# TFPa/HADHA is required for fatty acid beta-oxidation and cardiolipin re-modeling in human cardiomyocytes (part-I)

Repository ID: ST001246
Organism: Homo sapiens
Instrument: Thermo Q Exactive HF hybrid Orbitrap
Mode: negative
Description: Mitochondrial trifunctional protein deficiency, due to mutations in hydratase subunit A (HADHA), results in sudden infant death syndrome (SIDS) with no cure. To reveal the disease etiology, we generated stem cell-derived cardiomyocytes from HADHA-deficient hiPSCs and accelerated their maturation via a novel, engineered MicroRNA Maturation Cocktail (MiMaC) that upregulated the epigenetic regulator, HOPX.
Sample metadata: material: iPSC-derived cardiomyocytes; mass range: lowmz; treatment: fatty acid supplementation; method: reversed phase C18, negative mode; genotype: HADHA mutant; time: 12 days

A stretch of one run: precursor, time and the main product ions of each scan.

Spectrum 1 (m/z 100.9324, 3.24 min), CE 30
|| Mass || relative abundance ||
|| 100.9324 || 100 ||
|| 99.9246 || 53 ||

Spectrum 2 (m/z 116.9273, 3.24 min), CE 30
|| Mass || relative abundance ||
|| 116.9273 || 100 ||
|| 99.9246 || 22 ||

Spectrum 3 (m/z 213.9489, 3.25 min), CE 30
|| Mass || relative abundance ||
|| 148.1124 || 100 ||
|| 146.0966 || 44 ||
|| 92.0494 || 28 ||
|| 142.9958 || 25 ||
|| 138.0383 || 22 ||
|| 158.0071 || 17 ||
|| 150.1181 || 10 ||

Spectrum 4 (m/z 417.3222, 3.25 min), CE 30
|| Mass || relative abundance ||
|| 213.9687 || 100 ||
|| 208.9547 || 14 ||
|| 246.1908 || 13 ||
|| 182.1535 || 13 ||
|| 220.9105 || 12 ||
|| 115.9562 || 12 ||
|| 98.8813 || 11 ||
|| 164.9290 || 11 ||
|| 206.1775 || 11 ||

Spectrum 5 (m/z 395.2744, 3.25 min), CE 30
|| Mass || relative abundance ||
|| 213.7414 || 100 ||
|| 332.9572 || 14 ||
|| 353.5486 || 13 ||
|| 285.6919 || 13 ||
|| 193.5548 || 12 ||
|| 149.3544 || 12 ||
|| 175.3335 || 12 ||
|| 76.1325 || 12 ||

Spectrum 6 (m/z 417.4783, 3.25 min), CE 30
|| Mass || relative abundance ||
|| 217.6707 || 100 ||
|| 92.1728 || 27 ||
|| 90.2539 || 26 ||
|| 84.3374 || 26 ||
|| 70.1199 || 24 ||
|| 101.4549 || 24 ||

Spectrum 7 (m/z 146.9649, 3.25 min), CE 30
|| Mass || relative abundance ||
|| 85.7822 || 100 ||
|| 73.7593 || 84 ||
|| 78.4995 || 81 ||
|| 70.9777 || 77 ||

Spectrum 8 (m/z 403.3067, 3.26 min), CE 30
|| Mass || relative abundance ||
|| 220.1399 || 100 ||
|| 268.3887 || 61 ||
|| 393.0974 || 60 ||
|| 214.5232 || 59 ||
|| 310.2492 || 58 ||
|| 142.4627 || 53 ||
|| 202.4370 || 52 ||
|| 126.5391 || 51 ||

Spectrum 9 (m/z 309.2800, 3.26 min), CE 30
|| Mass || relative abundance ||
|| 309.2802 || 100 ||
|| 217.5009 || 2 ||

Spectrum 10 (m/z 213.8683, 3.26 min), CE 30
|| Mass || relative abundance ||
|| 148.1124 || 100 ||
|| 146.0967 || 51 ||
|| 92.0493 || 31 ||
|| 142.9959 || 30 ||
|| 138.0384 || 23 ||
|| 158.0067 || 20 ||
|| 150.1194 || 11 ||
|| 136.0225 || 6 ||

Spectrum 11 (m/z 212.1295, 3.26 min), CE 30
|| Mass || relative abundance ||
|| 148.1122 || 100 ||
|| 146.0965 || 43 ||
|| 92.0493 || 29 ||
|| 141.0004 || 23 ||
|| 156.0117 || 19 ||
|| 136.0426 || 18 ||
|| 134.0267 || 7 ||

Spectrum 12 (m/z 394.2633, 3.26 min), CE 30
|| Mass || relative abundance ||
|| 217.5509 || 100 ||
|| 217.5698 || 87 ||
|| 75.2642 || 80 ||
|| 123.9313 || 78 ||
|| 248.6161 || 76 ||
|| 92.2236 || 74 ||
|| 131.3585 || 74 ||
|| 131.7460 || 74 ||
|| 131.7899 || 73 ||
|| 111.7783 || 73 ||
|| 96.8061 || 66 ||
